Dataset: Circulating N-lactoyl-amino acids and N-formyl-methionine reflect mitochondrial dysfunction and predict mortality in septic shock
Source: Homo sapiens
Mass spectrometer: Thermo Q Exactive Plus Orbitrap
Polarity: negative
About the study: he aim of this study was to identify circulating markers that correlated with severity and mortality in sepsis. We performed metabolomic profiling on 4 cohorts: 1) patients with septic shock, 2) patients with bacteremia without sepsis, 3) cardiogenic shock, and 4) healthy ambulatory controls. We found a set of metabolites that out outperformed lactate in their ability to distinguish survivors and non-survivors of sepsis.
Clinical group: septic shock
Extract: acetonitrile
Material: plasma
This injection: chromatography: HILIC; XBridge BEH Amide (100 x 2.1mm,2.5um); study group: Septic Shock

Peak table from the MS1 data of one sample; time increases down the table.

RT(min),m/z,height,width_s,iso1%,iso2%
7.71,136.033,8.3e5,21,-,-
7.79,246.981,3.6e5,114,-,-
7.79,204.913,4.5e4,93,-,-
7.84,183.016,6.4e4,108,-,-
7.86,263.013,1.7e5,74,-,-
7.86,262.955,1.2e5,72,-,-
7.86,292.946,9.8e4,75,-,-
7.86,302.948,6.4e4,69,-,-
7.86,144.976,5.5e4,123,-,-
7.86,116.973,5.3e4,60,-,-
7.86,455.008,5.3e4,72,-,-
7.86,196.984,5.3e4,250,-,-
7.86,213.002,4.9e4,118,-,-
7.86,200.955,4.7e4,303,-,-
7.86,278.987,3.4e4,65,-,-
7.88,220.945,1.2e5,69,-,-
7.88,364.961,8.9e4,42,-,-
7.88,345.015,7.8e4,68,-,-
7.88,139.026,6.4e4,122,-,-
7.88,380.935,4.6e4,37,-,-
7.90,181.010,6.5e5,274,-,-
7.90,182.032,5.3e5,121,-,-
7.92,344.959,6.2e4,66,-,-
7.92,295.005,4.0e4,69,-,-
7.92,411.043,3.8e4,128,-,-
7.95,154.012,3.4e4,72,-,-
7.97,114.980,5.3e4,301,-,-
7.99,187.120,4.0e4,14,-,-
8.05,256.961,4.0e4,79,-,-
8.05,397.048,3.4e4,9,-,-
8.07,255.108,5.2e5,16,9,-
8.07,293.064,1.3e5,17,-,-
8.07,277.090,1.3e5,15,-,-
8.07,337.111,1.0e5,17,-,-
8.07,271.082,8.3e4,17,-,-
8.07,375.067,7.1e4,16,-,-
8.07,213.086,5.8e4,36,-,-
8.07,419.114,4.5e4,13,-,-
8.07,174.102,3.6e4,16,-,-
8.09,195.086,1.8e5,15,-,-
8.09,369.198,6.1e4,11,-,-
8.09,359.093,5.5e4,12,-,-
8.09,278.001,3.5e4,107,-,-
8.11,136.033,7.4e5,78,-,-
8.11,94.981,7.1e5,117,-,-
8.11,305.048,5.1e4,38,-,-
8.14,131.083,8.6e5,12,6,-
8.16,145.092,3.8e4,9,-,-
8.16,114.936,3.6e4,336,-,-
8.18,341.192,9.5e4,11,-,-
8.18,313.090,6.3e4,16,-,-
8.18,189.125,5.5e4,14,-,-
8.18,95.981,4.1e4,131,-,-
8.18,333.079,3.8e4,11,-,-
8.20,159.114,4.6e5,11,7,-
8.20,265.057,1.3e5,20,-,-
8.20,313.186,1.1e5,15,-,-
8.20,309.105,4.6e4,19,-,-
8.20,146.095,4.3e4,16,-,-
8.20,221.031,3.8e4,76,-,-
8.20,325.162,3.8e4,17,-,-
8.22,319.064,5.6e5,19,9,6
8.22,267.094,8.1e4,20,-,-
8.22,247.166,6.1e4,11,-,-
8.22,229.081,4.7e4,20,-,-
8.22,197.093,3.9e4,88,-,-
8.22,331.100,3.4e4,19,-,-
8.24,185.091,1.5e5,19,-,-
8.24,347.060,5.7e4,21,-,-
8.24,294.179,3.7e4,227,-,-
8.26,227.102,2.9e5,26,10,-
8.32,191.011,3.9e4,47,-,-
8.34,72.993,9.4e4,490,-,-
8.43,233.924,4.8e4,85,-,-
8.49,232.925,3.4e5,85,-,-
8.49,310.903,6.0e4,37,-,-
8.49,234.922,3.6e4,70,-,-
8.60,173.130,9.8e4,13,-,-
8.60,292.892,3.9e4,38,-,-
8.64,191.011,7.4e4,22,-,-
8.68,73.030,5.6e5,144,-,-
8.68,286.912,8.9e4,37,-,-
8.70,288.909,4.2e4,34,-,-
8.72,313.931,4.7e4,40,-,-
8.79,91.030,2.1e5,6,-,-
8.83,477.939,3.7e4,75,-,-
8.85,88.988,3.2e5,27,-,-
8.85,323.146,3.4e4,33,-,-
8.87,191.011,9.8e4,16,-,-
8.89,111.009,8.9e5,8,-,-
8.91,133.014,3.7e5,14,-,-
8.91,100.986,1.8e5,8,-,-
8.93,91.030,2.2e5,14,-,-
8.98,88.988,3.9e5,8,-,-
8.98,523.975,4.1e4,61,-,-
8.98,343.784,3.9e4,18,-,-
9.02,344.204,3.8e4,11,-,-
9.04,97.041,2.5e5,6,-,-
9.04,710.979,1.2e5,47,30,-
9.04,344.024,7.0e4,58,-,-
9.04,86.001,5.2e4,51,-,-
9.04,808.956,3.5e4,43,-,-
9.06,96.960,2.3e5,142,-,-
9.06,688.997,1.2e5,47,34,-
9.06,625.971,4.5e4,69,-,-
9.06,504.012,4.3e4,60,-,-
9.06,103.921,3.8e4,60,-,-
9.08,425.998,3.6e5,65,-,-
9.08,193.024,2.4e5,84,-,-
9.08,191.029,1.1e5,89,-,-
9.08,465.991,9.0e4,70,-,-
9.08,483.947,4.4e4,71,-,-
9.08,561.931,3.5e4,78,-,-
9.10,508.001,1.2e5,69,-,-
9.10,567.939,5.2e4,78,-,-
9.10,130.087,3.8e4,108,-,-
9.12,88.988,3.7e5,16,-,-
9.12,293.088,4.3e4,58,-,-
9.17,165.019,6.6e4,350,-,-
9.17,344.213,4.0e4,14,-,-
9.17,190.933,3.9e4,13,-,-
9.19,91.030,2.1e5,10,-,-
9.19,191.011,1.3e5,39,-,-
9.19,299.025,4.4e4,56,-,-
9.19,288.950,3.3e4,103,-,-
9.21,343.974,2.0e5,53,-,-
9.21,273.891,1.0e5,69,-,-
9.21,112.012,6.2e4,79,-,-
9.21,372.970,4.4e4,47,-,-
9.23,94.981,4.2e5,9,-,-
9.23,293.998,5.4e4,49,-,-
9.23,583.913,5.1e4,66,-,-
9.23,261.073,3.9e4,54,-,-
9.25,343.987,5.1e5,19,-,-
9.25,190.036,2.7e5,70,-,-
9.25,91.030,2.1e5,4,-,-
9.25,200.986,1.9e5,130,-,-
9.25,461.965,1.7e5,72,-,-
9.25,485.936,9.5e4,80,-,-
9.25,590.005,5.9e4,65,-,-
9.25,427.001,4.9e4,57,-,-
9.31,463.954,2.1e5,79,-,-
9.31,294.994,1.8e5,52,-,-
9.31,191.027,9.2e4,69,-,-
9.31,191.108,4.6e4,10,-,-
9.33,73.030,5.3e5,11,-,-
9.33,133.014,3.3e5,6,-,-
9.33,132.030,2.7e5,19,-,-
9.33,344.013,1.2e5,42,-,-
9.33,300.005,8.8e4,61,-,-
9.33,543.968,6.6e4,80,27,-
9.36,91.030,2.1e5,10,-,-
9.46,111.009,7.6e5,50,-,-
9.48,136.033,4.1e5,167,-,-
9.48,133.014,3.1e5,10,-,-
9.48,91.030,2.1e5,8,-,-
9.50,191.013,8.9e4,24,-,-
9.53,238.094,5.4e4,297,-,-
9.57,118.952,4.3e4,260,-,-
9.61,91.030,2.0e5,74,-,-
9.61,191.108,3.5e4,24,-,-
9.63,132.030,2.3e5,70,-,-
10.06,116.929,7.4e5,193,-,-
10.43,191.012,4.2e4,22,-,-
10.48,90.028,4.6e4,460,-,-
10.58,344.005,6.7e4,234,-,-
10.61,364.961,1.0e5,164,-,-
10.61,278.001,3.8e4,107,-,-
10.78,191.011,3.5e4,24,-,-
10.82,305.023,9.6e4,245,-,-
10.82,345.015,5.3e4,166,-,-
10.82,247.990,3.9e4,118,-,-
10.93,387.027,3.4e4,134,-,-
11.00,223.020,1.8e5,473,-,-
11.00,278.932,6.1e4,229,-,-
11.00,360.935,4.8e4,163,-,-
11.00,276.950,4.2e4,240,-,-
11.02,178.973,6.1e5,301,-,-
11.02,282.958,1.9e5,213,-,-
11.02,122.025,5.4e4,24,-,-
11.15,260.976,2.4e5,282,5,-
11.15,380.935,5.4e4,181,-,-
11.21,446.964,3.5e4,142,-,-
11.32,78.959,4.7e5,227,-,-
11.39,298.932,1.1e5,225,-,-
11.43,116.929,1.1e6,82,-,-
11.43,89.025,1.0e6,278,-,-
11.43,78.959,4.9e5,16,-,-
11.43,216.929,1.5e5,202,-,-
11.45,194.947,1.1e5,216,-,-
11.45,198.984,4.4e4,243,-,-
11.50,256.950,6.7e4,240,-,-
11.52,191.011,5.1e4,55,-,-
11.52,198.918,4.2e4,181,-,-
11.52,314.906,3.8e4,168,-,-
11.58,89.025,9.9e5,12,-,-
11.67,176.936,5.4e4,190,-,-
11.69,246.950,7.5e4,234,-,-
11.71,78.959,4.6e5,21,-,-
11.71,276.895,4.6e4,167,-,-
11.74,254.914,4.2e4,131,-,-
11.82,175.947,3.5e4,198,-,-
11.87,336.888,3.8e4,131,-,-
11.89,92.035,7.0e5,485,-,-
11.89,191.029,4.9e4,143,-,-
12.02,89.025,9.6e5,24,-,-
12.02,191.013,4.8e4,43,-,-
12.04,78.959,4.4e5,109,-,-
12.13,191.027,4.2e4,141,-,-
12.15,350.861,5.2e4,216,21,-
12.22,91.030,1.3e5,10,-,-
12.26,105.047,5.7e4,449,-,-
12.28,89.025,9.9e5,24,-,-
12.35,174.947,6.2e5,282,-,-
12.43,191.011,4.9e4,73,-,-
12.46,91.030,1.3e5,12,-,-
12.50,252.924,2.3e5,177,-,-
12.52,234.914,1.4e5,180,-,-
12.54,91.030,1.2e5,5,-,-
12.57,116.929,1.1e6,80,-,-
12.61,89.025,9.9e5,17,-,-
12.63,312.891,6.5e4,110,-,-
12.65,91.030,1.2e5,18,-,-
12.70,330.902,6.3e4,114,-,-
12.94,89.025,9.5e5,14,-,-
12.96,91.030,1.2e5,17,-,-
13.20,89.025,9.6e5,13,-,-
13.31,172.950,3.4e4,34,-,-
13.33,91.030,1.3e5,14,-,-
13.38,172.965,3.5e4,80,-,-
13.42,172.952,4.4e4,25,-,-
13.44,91.030,1.2e5,8,-,-
13.55,89.025,9.8e5,12,-,-
13.57,351.869,3.6e4,66,-,-
13.60,91.030,1.2e5,9,-,-
13.66,255.881,5.2e4,123,-,-
13.73,77.016,3.9e4,388,-,-
13.75,89.025,1.0e6,17,-,-
13.75,91.030,1.3e5,18,-,-
13.77,130.061,3.7e4,224,-,-
13.79,273.891,1.4e5,129,-,-
13.79,236.971,4.0e4,109,-,-
13.88,234.976,1.7e5,136,-,-
14.08,91.030,1.6e5,7,-,-
14.12,293.176,3.9e5,12,21,-
14.12,467.141,7.0e4,10,22,-
14.14,141.021,3.8e4,9,-,-
14.16,140.025,3.3e4,8,-,-
14.21,265.148,1.5e5,5,-,-
14.21,227.202,1.2e5,7,-,-
14.21,297.153,6.9e4,4,-,-
14.21,279.164,3.3e4,5,-,-
14.23,325.185,2.6e5,5,20,-
14.23,311.169,1.9e5,5,-,-
14.23,241.218,7.3e4,5,-,-
14.23,271.228,4.3e4,7,-,-
14.23,297.244,4.1e4,5,-,-
14.23,299.259,4.1e4,5,-,-
14.25,91.030,4.4e5,10,-,-
14.25,220.971,1.5e5,124,-,-
14.25,120.057,1.2e5,16,-,-
14.25,339.200,1.0e5,5,-,-
14.25,281.249,9.5e4,5,-,-
14.25,116.026,8.5e4,9,-,-
14.25,144.057,7.7e4,10,-,-
14.25,269.249,5.7e4,5,-,-
14.25,123.902,5.0e4,48,-,-
14.25,246.958,4.0e4,188,-,-
14.27,304.928,1.8e5,74,-,-
14.27,352.213,1.2e5,8,31,-
14.27,130.041,1.2e5,10,-,-
14.27,168.981,9.1e4,68,-,-
14.27,134.047,8.0e4,30,-,-
14.27,132.057,7.1e4,14,-,-
14.27,122.025,6.7e4,183,-,-
14.27,235.122,5.3e4,6,-,-
14.27,156.057,4.6e4,10,-,-
14.27,292.192,4.0e4,5,-,-
14.27,117.046,3.6e4,16,-,-
14.27,221.155,3.4e4,6,-,-
14.29,227.005,7.3e5,99,-,-
14.29,142.041,8.8e4,10,-,-
14.29,252.979,7.6e4,79,-,-
14.29,222.968,6.2e4,128,-,-
14.29,305.927,3.8e4,58,-,-
14.32,285.990,9.5e4,51,-,-
14.34,94.981,1.0e6,13,-,-
14.36,172.965,5.9e4,98,-,-
14.36,74.025,5.7e4,14,-,-
14.36,229.002,5.4e4,61,-,-
14.38,119.017,5.5e5,17,-,-
14.38,167.983,1.3e5,74,-,-
14.38,391.289,9.5e4,8,22,-
14.38,228.005,6.2e4,90,-,-
14.38,273.883,5.8e4,229,-,-
14.38,381.978,4.4e4,54,-,-
14.40,244.961,1.7e5,95,-,-
14.40,257.016,1.0e5,61,-,-
14.40,226.951,5.1e4,70,-,-
14.40,293.945,4.7e4,86,-,-
14.40,328.985,4.7e4,27,-,-
14.40,313.066,3.7e4,27,-,-
14.40,351.012,3.6e4,41,-,-
14.42,175.955,3.5e4,68,-,-
14.47,181.010,4.0e5,56,5,-
14.47,262.955,7.3e4,56,-,-
14.47,189.090,3.9e4,18,-,-
14.49,232.925,1.1e6,124,-,-
14.49,155.947,1.3e5,85,-,-
14.49,336.964,7.3e4,52,-,-
14.49,329.031,6.3e4,45,-,-
14.49,214.969,4.3e4,118,-,-
14.49,294.943,3.6e4,82,-,-
14.51,292.946,3.1e5,129,-,-
14.51,246.981,1.7e5,52,-,-
14.51,233.978,1.1e5,124,22,-
14.51,164.012,5.4e4,41,-,-
14.51,196.984,4.7e4,53,-,-
14.51,316.982,4.6e4,58,-,-
14.51,330.990,3.7e4,48,-,-
14.53,196.903,8.8e4,246,-,-
14.53,286.974,4.1e4,51,-,-
14.53,352.938,3.3e4,61,-,-
14.53,358.946,3.3e4,53,-,-
14.62,268.998,3.9e4,53,-,-
14.66,314.928,6.7e4,61,-,-
14.68,101.061,9.8e5,511,-,-
14.68,174.955,6.4e5,129,-,-
14.68,256.962,2.3e5,58,-,-
14.68,234.922,1.1e5,123,-,-
14.68,248.987,9.9e4,55,-,-
14.68,334.939,8.9e4,60,-,-
14.68,313.053,6.6e4,40,-,-
14.71,173.958,9.8e5,128,14,-
14.71,310.902,5.4e5,81,-,-
14.71,292.892,3.6e5,79,-,-
14.71,286.912,3.3e5,152,-,-
14.71,233.924,1.7e5,127,-,-
14.71,197.994,1.5e5,62,16,-
14.71,198.991,1.0e5,60,-,-
14.71,294.889,4.6e4,72,-,-
14.71,257.961,3.5e4,61,-,-
14.73,370.869,1.1e5,108,-,-
14.73,312.899,7.4e4,79,-,-
14.73,74.025,5.4e4,8,-,-
14.75,288.909,1.5e5,140,-,-
14.75,172.966,6.2e4,49,-,-
14.75,364.889,6.0e4,118,-,-
14.75,374.328,5.9e4,10,-,-
14.75,255.960,4.1e4,56,-,-
14.75,474.842,3.7e4,21,-,-
14.77,315.042,7.0e5,49,11,-
14.77,156.944,8.1e4,90,-,-
14.77,338.964,3.8e4,55,-,-
14.79,274.881,4.1e4,102,-,-
14.81,311.902,1.1e5,79,-,-
14.81,293.891,7.3e4,75,-,-
14.81,136.936,4.2e4,93,-,-
14.81,396.866,4.2e4,36,-,-
14.83,348.935,6.4e4,45,27,-
14.83,178.984,5.4e4,54,-,-
14.83,414.876,4.4e4,35,-,-
14.86,254.961,3.9e5,58,-,-
14.86,167.021,1.9e5,6,-,-
14.86,417.906,4.2e4,44,-,-
14.88,287.912,5.7e4,124,-,-
14.88,270.935,5.4e4,62,-,-
14.94,172.952,5.4e4,10,-,-
14.96,276.943,7.4e4,49,-,-
15.01,440.885,4.8e4,44,-,-
15.03,418.902,1.4e5,52,27,16
15.03,74.025,7.1e4,25,-,-
15.25,83.025,1.1e6,65,-,-
15.27,85.005,7.0e5,17,-,-
